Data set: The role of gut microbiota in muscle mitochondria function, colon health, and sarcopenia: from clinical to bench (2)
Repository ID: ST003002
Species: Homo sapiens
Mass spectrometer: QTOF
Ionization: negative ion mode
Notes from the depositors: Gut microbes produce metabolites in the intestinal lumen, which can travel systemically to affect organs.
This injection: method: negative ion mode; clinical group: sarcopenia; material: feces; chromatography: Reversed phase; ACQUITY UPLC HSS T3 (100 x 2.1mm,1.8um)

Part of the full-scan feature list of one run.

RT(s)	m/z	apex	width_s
230	201.835	7.9e2	31
230	275.149	5.3e2	3
231	223.842	6.2e2	28
231	203.832	5.5e2	59
231	203.129	5.0e2	4
231	225.113	3.5e2	8
231	283.155	7.1e2	3
231	261.161	2.6e2	7
232	955.967	3.1e2	10
232	135.046	2.8e2	7
232	361.222	1.3e3	5
232	333.946	1.2e3	3
232	419.171	1.1e3	2
232	245.058	9.7e2	3
232	231.064	8.8e2	3
232	373.916	8.8e2	3
232	335.943	7.6e2	3
232	165.092	6.8e2	3
232	231.123	6.7e2	7
232	301.165	5.4e2	5
232	310.024	4.4e2	2
232	229.108	3.1e2	3
232	97.960	2.5e2	5
233	244.119	7.5e2	3
233	123.082	6.7e2	2
233	191.071	5.2e2	2
233	329.031	4.8e2	2
233	297.970	4.2e2	2
233	332.113	4.5e2	2
234	327.894	6.5e2	4
234	233.093	1.2e3	3
234	325.897	7.2e2	3
234	185.118	7.0e2	3
234	273.076	4.7e2	2
234	509.201	4.5e2	2
235	200.129	1.2e3	3
235	227.129	6.3e2	4
235	217.108	5.5e2	3
235	305.150	5.2e2	2
235	321.146	4.0e2	3
235	406.076	4.8e2	3
235	167.035	4.0e2	2
235	165.913	3.5e2	12
235	373.186	2.4e2	3
236	157.087	8.3e2	25
236	287.186	8.0e2	3
236	341.066	4.9e2	3
236	119.037	3.6e2	12
236	465.149	4.2e2	3
236	198.907	3.8e2	23
236	438.131	3.7e2	4
237	209.949	9.5e2	10
237	514.893	3.5e2	11
237	258.819	2.9e2	8
237	287.150	5.9e2	3
237	187.007	5.3e2	3
237	217.851	5.2e2	28
237	101.061	3.6e2	7
237	189.858	3.3e2	7
237	268.953	2.8e2	5
238	434.217	6.1e2	2
238	193.816	4.2e2	11
238	197.903	3.8e2	10
238	241.115	3.2e2	2
238	981.016	2.6e2	3
239	166.866	3.5e2	4
239	279.170	3.9e2	4
239	317.035	3.8e2	2
239	256.822	2.9e2	4
240	386.156	8.9e2	6
240	287.092	7.3e2	3
240	320.906	4.7e2	3
240	168.887	3.9e2	9
240	359.137	1.1e3	5
240	261.161	9.5e2	3
240	136.077	7.8e2	6
240	241.048	7.6e2	3
240	238.074	7.1e2	3
240	361.133	5.2e2	5
240	298.946	4.9e2	2
240	373.152	4.2e2	6
240	214.030	3.9e2	3
241	305.150	8.1e2	5
241	314.060	5.0e2	3
241	111.076	4.2e2	3
241	276.020	3.9e2	3
241	271.155	3.7e2	5
241	335.132	3.0e2	2
241	307.165	5.9e2	3
241	215.129	5.1e2	30
242	329.103	9.6e2	3
242	400.171	4.4e2	7
242	307.122	7.6e2	3
242	392.098	7.4e2	3
242	275.177	4.5e2	5
243	263.059	7.0e2	3
243	187.098	3.7e2	18
244	234.041	4.7e2	3
244	548.269	4.1e2	4
244	279.087	3.9e2	3
244	289.164	3.6e2	2
244	255.124	3.2e2	5
244	423.119	1.3e3	4
244	407.124	1.2e3	3
244	405.108	7.9e2	3
244	218.046	6.9e2	4
244	437.097	6.4e2	3
244	378.155	4.1e2	2
244	398.122	3.9e2	2
244	380.901	3.6e2	3
245	409.139	1.3e3	2
245	349.119	1.3e3	3
245	236.056	1.1e3	3
245	421.103	1.1e3	3
245	132.046	9.4e2	3
245	190.051	9.0e2	4
245	289.044	8.3e2	4
245	363.098	6.5e2	3
245	328.041	5.9e2	3
245	262.025	5.8e2	5
245	286.069	4.6e2	4
245	172.040	4.5e2	3
245	347.103	4.0e2	2
245	332.925	3.9e2	2
245	346.973	3.8e2	2
245	365.112	3.5e2	3
245	398.156	3.5e2	6
245	377.113	3.4e2	2
245	127.871	1.2e3	5
245	186.056	1.1e3	3
245	265.046	1.0e3	4
245	324.015	7.1e2	3
245	191.046	6.6e2	4
245	439.113	5.1e2	3
245	160.040	4.8e2	4
245	365.029	3.7e2	2
246	269.081	9.3e2	3
247	245.139	1.1e3	3
247	981.014	3.1e2	8
247	983.990	2.9e2	22
247	241.145	5.6e2	3
247	259.050	3.6e2	2
247	141.093	3.1e2	2
248	199.098	4.8e2	65
248	198.907	3.4e2	8
248	431.174	3.8e2	2
248	400.171	3.1e2	7
249	319.128	8.7e2	3
249	259.145	5.4e2	4
249	303.136	3.9e2	3
249	378.118	2.9e2	3
249	301.071	6.7e2	3
249	229.108	6.4e2	3
249	483.164	4.8e2	5
249	315.123	4.4e2	2
250	707.148	6.2e2	3
250	392.098	5.3e2	2
250	283.097	3.4e2	2
250	289.165	9.0e2	3
250	502.119	6.4e2	3
250	339.093	3.1e2	5
251	373.153	2.9e2	3
251	213.113	4.3e2	66
251	271.153	3.1e2	5
252	299.128	5.9e2	3
252	166.866	3.7e2	6
252	201.889	3.4e2	5
252	103.920	3.2e2	11
252	259.816	1.3e3	36
252	245.139	9.9e2	4
252	187.861	5.3e2	18
252	170.884	3.6e2	4
253	209.949	9.4e2	17
253	189.957	4.4e2	20
253	257.139	3.9e2	3
253	275.177	3.9e2	12
253	359.148	3.4e2	2
253	227.128	3.3e2	2
253	179.841	4.6e2	36
253	359.207	3.9e2	6
253	145.862	2.7e2	2
254	301.143	4.9e2	3
254	287.149	3.0e2	6
254	427.178	1.0e3	3
254	168.887	4.5e2	13
255	543.232	6.1e2	3
255	567.277	4.2e2	2
255	570.251	9.7e2	3
255	610.138	7.8e2	2
255	574.162	6.9e2	2
255	605.222	6.0e2	3
255	612.136	5.6e2	2
255	955.968	3.9e2	44
255	545.231	3.4e2	2
256	99.926	3.0e2	4
256	828.391	8.5e2	2
256	199.098	4.5e2	4
257	259.050	5.5e2	3
257	313.949	4.6e2	3
257	273.134	3.5e2	3
